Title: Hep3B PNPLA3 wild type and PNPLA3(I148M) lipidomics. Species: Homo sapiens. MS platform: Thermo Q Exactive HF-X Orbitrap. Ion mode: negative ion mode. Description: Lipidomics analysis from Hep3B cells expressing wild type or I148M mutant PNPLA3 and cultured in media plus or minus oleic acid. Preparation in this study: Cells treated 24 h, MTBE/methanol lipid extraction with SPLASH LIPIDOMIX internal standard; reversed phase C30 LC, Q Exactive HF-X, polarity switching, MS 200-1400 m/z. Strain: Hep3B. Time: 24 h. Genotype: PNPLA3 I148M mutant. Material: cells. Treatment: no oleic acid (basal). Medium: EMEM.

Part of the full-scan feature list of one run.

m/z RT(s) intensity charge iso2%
438.262 127 7.3e4 1 -
337.205 128 1.6e5 1 -
552.331 133 7.8e4 1 -
451.126 133 7.7e4 1 -
464.278 137 7.5e4 1 -
590.346 138 4.6e4 1 -
381.232 141 9.6e4 1 -
699.381 144 9.7e4 1 -
278.176 145 6.8e4 1 -
535.304 145 4.0e4 - -
381.195 145 3.8e4 - -
495.188 146 2.1e5 1 11
473.282 147 3.1e5 1 -
300.096 148 2.2e5 - -
425.258 148 7.6e4 - -
444.333 149 4.5e4 - -
676.305 152 6.9e4 - -
401.082 152 4.6e4 - -
540.097 153 8.4e4 - -
376.068 153 4.9e4 - -
1035.663 154 1.2e5 1 -
744.293 154 8.3e4 - -
262.075 154 6.3e4 - -
806.265 154 4.7e4 - -
738.277 154 3.9e4 - -
540.282 155 1.3e5 - -
670.288 155 1.1e5 - -
540.565 155 7.9e4 - -
302.832 155 5.8e4 - -
207.931 155 5.4e4 - -
297.059 155 5.2e4 - -
207.088 155 4.5e4 - -
299.919 155 2.5e5 - -
520.266 155 2.5e5 1 -
255.233 155 1.4e5 - -
947.610 155 1.4e5 1 -
275.076 155 1.1e5 - -
256.955 155 6.4e4 - -
295.228 155 4.8e4 - -
304.914 155 3.8e4 - -
280.983 155 3.7e4 - -
407.168 156 6.2e4 - -
582.236 156 5.9e4 - -
212.979 157 2.9e5 - -
321.210 157 1.4e5 - -
515.263 157 1.2e5 - -
340.203 157 4.8e4 - -
310.931 157 4.6e4 - -
1068.721 158 6.6e4 - -
430.069 158 6.2e4 - -
264.934 158 4.8e4 - -
232.986 160 2.0e5 - -
441.247 160 9.5e4 - -
373.259 160 5.0e4 - -
214.424 161 1.2e5 - -
634.333 161 7.1e4 - -
573.641 161 5.8e4 - -
302.828 161 4.9e4 - -
283.191 161 4.2e4 - -
348.954 161 4.2e4 - -
641.378 162 2.4e5 1 -
512.363 162 1.1e5 - -
1101.782 162 6.2e4 - -
703.348 162 5.6e4 - -
344.979 162 4.9e4 - -
281.248 162 4.8e4 - -
506.325 163 2.8e5 1 -
423.275 163 7.0e4 - -
709.365 163 5.9e4 - -
492.266 163 5.6e4 - -
243.160 163 3.8e4 - -
271.016 164 2.3e5 - -
288.293 164 7.4e4 - -
387.103 164 4.6e4 - -
537.328 164 4.0e4 - -
359.071 165 5.6e4 - -
230.955 165 4.6e4 - -
553.325 165 1.5e5 1 -
638.367 165 4.3e4 - -
384.935 166 1.2e5 - -
546.281 166 9.5e4 - -
491.262 167 1.8e5 - -
210.969 167 6.4e4 - -
212.964 167 4.8e4 - -
550.315 168 3.8e4 - -
413.246 169 3.8e4 - -
681.297 172 3.8e4 1 -
524.336 181 1.2e5 1 -
436.283 184 1.3e5 1 -
599.320 185 1.5e5 1 -
511.304 188 1.4e5 1 6
526.352 189 1.2e5 1 7
438.299 190 5.3e4 1 -
494.325 191 5.1e4 1 -
365.237 192 4.1e4 1 -
271.228 193 1.5e5 1 -
537.320 193 4.4e4 1 -
462.299 194 4.4e4 1 -
552.367 198 4.0e4 1 -
580.362 200 6.1e4 1 -
